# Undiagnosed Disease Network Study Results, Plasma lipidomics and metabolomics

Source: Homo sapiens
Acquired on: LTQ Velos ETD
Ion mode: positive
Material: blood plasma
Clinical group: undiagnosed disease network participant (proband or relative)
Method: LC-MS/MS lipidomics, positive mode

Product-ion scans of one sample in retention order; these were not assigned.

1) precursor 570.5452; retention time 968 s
#mass/charge	RA
121.1064	4
123.1177	4
135.1798	9
137.1187	4
149.1043	7
158.2086	5
207.2354	4
225.1982	46
226.2080	9
254.2805	19
272.2989	100
273.2938	17
328.3122	16
496.5417	12

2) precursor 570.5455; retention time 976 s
#mass/charge	RA
123.0377	5
135.0854	9
149.0683	7
225.1614	46
254.3153	23
271.2751	8
272.2523	100
299.2686	4
328.3258	14
371.2189	10
496.5280	12
553.4137	18

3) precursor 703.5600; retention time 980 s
#mass/charge	RA
184.0623	100
185.0590	29
186.0406	8
684.6075	5
685.5922	12

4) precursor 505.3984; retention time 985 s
#mass/charge	RA
193.1658	5
236.2377	6
251.1948	15
266.2136	6
280.0978	5
281.3529	8
329.2135	11
334.8822	15
349.1488	9
373.4361	4
375.3291	11
384.7086	5
388.0554	5
392.4346	6
429.1288	8
431.0184	8
445.2800	31
447.2652	8
461.1196	7
463.4084	12
469.3452	7
470.9205	9
475.8461	7
487.3010	80
488.3572	22
488.9821	10
496.8009	100
497.4725	53

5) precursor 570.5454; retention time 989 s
#mass/charge	RA
121.0489	2
123.1030	3
135.0373	4
137.1225	2
149.0396	3
163.1661	2
207.1746	2
225.1936	21
254.2442	9
272.2802	43
328.3260	5
371.1755	6
496.5647	5
552.5754	2
553.4366	11
570.5530	100

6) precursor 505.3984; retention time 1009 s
#mass/charge	RA
283.2013	5
334.8612	6
343.2545	6
347.3514	8
415.3742	6
445.4510	22
447.5016	10
463.5048	7
487.4350	52
488.3632	18
489.0825	5
497.0083	100

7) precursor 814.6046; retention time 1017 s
#mass/charge	RA
146.9816	45
184.0732	45
502.3284	6
513.2316	6
609.4885	21
631.4684	100
754.4968	26
755.4615	15
796.5674	4
797.5685	4

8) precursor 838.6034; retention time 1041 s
#mass/charge	RA
502.3386	15
584.2928	7
651.5193	5
652.7505	7
653.5117	80
655.4846	4
695.9612	6
761.3815	5
778.5019	75
779.4537	20
780.5326	100
802.5832	5
820.5760	9
838.6052	20

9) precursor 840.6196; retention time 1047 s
#mass/charge	RA
502.4091	6
627.6039	4
655.6942	12
657.5917	6
780.6805	7
781.5681	9
782.6674	100
804.6472	10
805.7062	6

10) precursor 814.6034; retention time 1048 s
#mass/charge	RA
627.5952	13
628.6178	18
629.5926	100
673.1251	7
673.7678	16
754.5988	4
755.6793	5
756.6422	68

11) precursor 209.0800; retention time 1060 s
#mass/charge	RA
148.9902	100
166.9973	52
191.0078	79

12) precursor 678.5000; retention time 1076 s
#mass/charge	RA
535.5473	13
536.7504	25
537.4627	100

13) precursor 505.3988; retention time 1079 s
#mass/charge	RA
248.1099	5
283.1046	8
388.1691	4
395.3580	4
415.3279	7
425.0644	4
429.3376	4
445.2719	7
447.2603	8
449.4973	10
487.4111	37
488.4587	20
495.6654	4
497.0094	100

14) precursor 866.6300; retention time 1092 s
#mass/charge	RA
307.3366	5
807.6613	17
808.6035	100
848.6594	14
866.6221	5

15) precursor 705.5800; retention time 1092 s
#mass/charge	RA
184.0728	100
185.0764	26
186.0772	10

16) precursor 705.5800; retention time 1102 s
#mass/charge	RA
184.0729	100
185.0765	26
186.0773	11

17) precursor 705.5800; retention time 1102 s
#mass/charge	RA
184.0724	100
185.0279	26
186.0275	10
686.6954	5
687.6219	13

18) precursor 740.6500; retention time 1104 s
#mass/charge	RA
183.9972	100
185.0016	25
186.0278	8
599.4856	6
722.6672	17

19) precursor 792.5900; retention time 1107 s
#mass/charge	RA
184.0389	100
609.5309	5
733.4949	22
734.5654	11

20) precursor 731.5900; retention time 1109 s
#mass/charge	RA
184.0728	100
185.0765	26
186.0771	11

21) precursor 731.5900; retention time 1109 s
#mass/charge	RA
184.0171	100
185.0247	29
186.0177	12
713.6696	15

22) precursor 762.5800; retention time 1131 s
#mass/charge	RA
184.0729	100
185.0765	43
186.0773	48
187.0808	11

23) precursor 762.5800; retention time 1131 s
#mass/charge	RA
184.0547	100
185.0625	49
186.0580	50
187.0730	10

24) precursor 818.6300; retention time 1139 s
#mass/charge	RA
184.0651	100
677.5460	5
759.4728	33
760.6481	39
780.6647	8

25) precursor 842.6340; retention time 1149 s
#mass/charge	RA
146.9816	41
184.0731	98
637.5153	20
659.4992	100
783.4950	16
793.0231	4

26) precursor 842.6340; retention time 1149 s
#mass/charge	RA
659.6250	13
783.5526	100
784.7233	59

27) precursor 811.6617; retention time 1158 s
#mass/charge	RA
184.0278	100
185.1278	29
186.1539	11
627.5314	21
753.5848	7
754.6530	20

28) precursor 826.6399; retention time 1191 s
#mass/charge	RA
184.0019	18
438.1875	4
464.3461	15
528.3349	6
590.4221	8
627.4724	6
628.6996	6
643.5552	4
650.5349	7
696.5269	7
700.4163	5
764.7792	8
766.6358	7
767.5264	53
768.5632	100
769.5503	4
790.4553	11
791.4230	5
797.4680	19
808.6126	8

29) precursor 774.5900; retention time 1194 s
#mass/charge	RA
184.0284	100
185.0163	22
186.0199	5
385.3159	5
390.2632	17
649.5380	9
650.5784	13
756.6166	4

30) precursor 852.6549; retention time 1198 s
#mass/charge	RA
464.3433	12
478.4017	4
490.1628	16
552.3521	6
669.6367	17
735.4406	6
765.4609	4
792.6654	18
793.5535	60
794.6454	100
795.5851	10
816.5087	4
818.7053	4
832.7123	14
834.6328	7
843.2995	4

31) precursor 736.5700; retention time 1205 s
#mass/charge	RA
184.0729	100
185.0764	25
186.0772	10

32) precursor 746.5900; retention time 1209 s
#mass/charge	RA
184.0799	100
185.0456	23
186.1152	8
605.5237	8
703.4915	58

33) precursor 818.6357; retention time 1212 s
#mass/charge	RA
184.0578	17
758.6329	7
759.5977	30
760.6288	100

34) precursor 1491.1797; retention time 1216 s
#mass/charge	RA
731.5804	54
732.5825	47
760.5614	79
761.5612	66
774.5980	8
775.6457	8
943.5770	93
944.5864	100

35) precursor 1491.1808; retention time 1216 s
#mass/charge	RA
731.6420	51
760.6287	80
774.6379	9
943.6499	100

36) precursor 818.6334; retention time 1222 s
#mass/charge	RA
184.1197	11
759.6389	12
760.6420	100

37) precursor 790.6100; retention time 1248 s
#mass/charge	RA
184.0729	100
185.0765	42
186.0772	41
187.0807	9

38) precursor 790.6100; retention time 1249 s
#mass/charge	RA
184.0148	100
185.0016	40
186.0233	42
187.0656	8

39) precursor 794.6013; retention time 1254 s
#mass/charge	RA
184.0391	100
554.3709	13
653.5781	24

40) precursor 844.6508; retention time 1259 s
#mass/charge	RA
184.0148	29
550.3367	5
659.6469	11
661.5997	5
784.5543	6
785.5856	79
786.5929	100
